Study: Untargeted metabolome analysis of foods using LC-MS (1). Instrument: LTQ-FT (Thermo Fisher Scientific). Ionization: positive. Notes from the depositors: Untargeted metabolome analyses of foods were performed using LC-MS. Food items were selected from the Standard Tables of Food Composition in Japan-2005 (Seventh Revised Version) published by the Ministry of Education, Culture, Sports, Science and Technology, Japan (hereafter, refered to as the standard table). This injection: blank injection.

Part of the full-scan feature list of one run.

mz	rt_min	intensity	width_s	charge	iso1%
394.597	5.02	5.8e3	8	-	-
920.702	5.02	5.8e3	10	-	-
424.952	5.02	5.3e3	17	-	-
394.603	5.02	5.2e3	18	-	-
613.794	5.02	5.2e3	16	-	-
424.957	5.02	4.9e3	13	-	-
1104.833	5.02	4.8e3	10	-	-
690.514	5.02	4.7e3	15	-	-
1353.992	5.02	4.7e3	10	-	-
482.100	5.02	4.7e3	8	-	-
502.212	5.02	4.3e3	15	-	-
394.591	5.02	4.3e3	14	-	-
460.361	5.02	4.2e3	23	-	-
747.861	5.02	3.9e3	8	-	-
552.445	5.02	3.9e3	13	-	-
750.985	5.02	3.9e3	8	-	-
751.771	5.02	3.9e3	6	-	-
518.461	5.02	3.7e3	6	-	-
789.204	5.02	3.6e3	10	-	-
518.336	5.02	3.6e3	6	-	-
611.949	5.02	3.1e3	8	-	-
519.585	5.02	3.1e3	6	-	-
517.963	5.02	3.0e3	8	-	-
394.589	5.05	6.4e3	19	-	-
424.942	5.05	6.3e3	15	-	-
1125.867	5.05	6.1e3	8	-	-
841.120	5.05	5.7e3	8	-	-
674.480	5.05	5.4e3	8	-	-
560.755	5.05	5.3e3	8	-	-
483.072	5.05	5.2e3	8	-	-
839.156	5.05	5.2e3	8	-	-
520.714	5.05	5.1e3	8	2	35
847.067	5.05	5.0e3	8	-	-
502.202	5.05	4.9e3	10	-	-
480.489	5.05	4.9e3	8	-	-
520.463	5.05	4.6e3	8	2	68
460.353	5.05	4.6e3	16	-	-
520.337	5.05	4.5e3	8	2	50
610.562	5.05	4.4e3	8	-	-
518.960	5.05	4.4e3	8	-	-
671.958	5.05	4.2e3	8	-	-
517.342	5.05	4.1e3	8	-	-
966.119	5.05	4.1e3	8	-	-
481.132	5.05	4.0e3	8	-	-
518.835	5.05	4.0e3	8	-	-
840.137	5.05	3.7e3	8	-	-
561.631	5.05	3.5e3	8	-	-
479.847	5.05	3.4e3	8	-	-
845.076	5.05	3.4e3	8	-	-
483.722	5.05	3.2e3	8	-	-
518.087	5.05	3.2e3	8	2	73
519.710	5.05	3.1e3	8	2	95
450.504	5.05	3.0e3	8	-	-
516.970	5.05	3.0e3	8	2	86
1129.405	5.05	2.9e3	8	-	-
745.534	5.05	2.9e3	12	-	-
172.169	5.18	3.9e3	8	-	-
789.200	5.22	3.7e3	8	-	-
227.982	5.36	4.3e3	42	-	-
325.210	5.36	3.3e3	15	-	-
552.422	5.36	2.9e3	15	-	-
613.800	5.39	4.5e3	15	-	-
392.287	5.39	3.8e3	27	-	-
172.169	5.39	3.0e3	15	-	-
552.437	5.43	3.7e3	36	-	-
789.186	5.47	4.4e3	23	-	-
227.982	5.47	3.2e3	30	-	-
249.206	5.61	4.2e3	46	-	-
424.949	5.61	3.0e3	23	-	-
690.543	5.67	5.8e3	27	-	-
613.818	5.67	5.6e3	42	-	-
227.982	5.67	5.2e3	72	-	-
199.988	5.67	4.1e3	23	-	-
552.443	5.67	3.5e3	10	-	-
424.957	5.67	3.2e3	23	-	-
789.159	5.74	4.0e3	23	-	-
552.412	5.74	3.4e3	25	-	-
199.988	5.78	4.4e3	9	-	-
424.943	5.78	3.2e3	10	-	-
613.800	5.85	5.3e3	26	-	-
436.341	5.88	4.8e3	157	1	27
690.505	5.88	4.3e3	13	-	-
789.142	5.88	3.4e3	13	-	-
789.170	5.92	4.0e3	40	-	-
690.519	5.99	5.3e3	26	-	-
199.988	6.07	4.4e3	21	-	-
690.540	6.14	5.0e3	12	-	-
789.183	6.14	3.7e3	12	-	-
249.206	6.17	4.1e3	30	-	-
613.819	6.20	4.4e3	23	-	-
552.438	6.20	2.9e3	17	-	-
613.793	6.52	5.4e3	13	-	-
199.988	6.52	4.0e3	13	-	-
552.418	6.52	3.6e3	28	-	-
1380.970	6.52	2.9e3	23	-	-
690.513	6.55	5.4e3	68	-	-
690.506	6.63	4.6e3	15	-	-
613.787	6.63	4.3e3	13	-	-
789.147	6.63	3.5e3	15	-	-
227.983	6.66	4.1e3	47	-	-
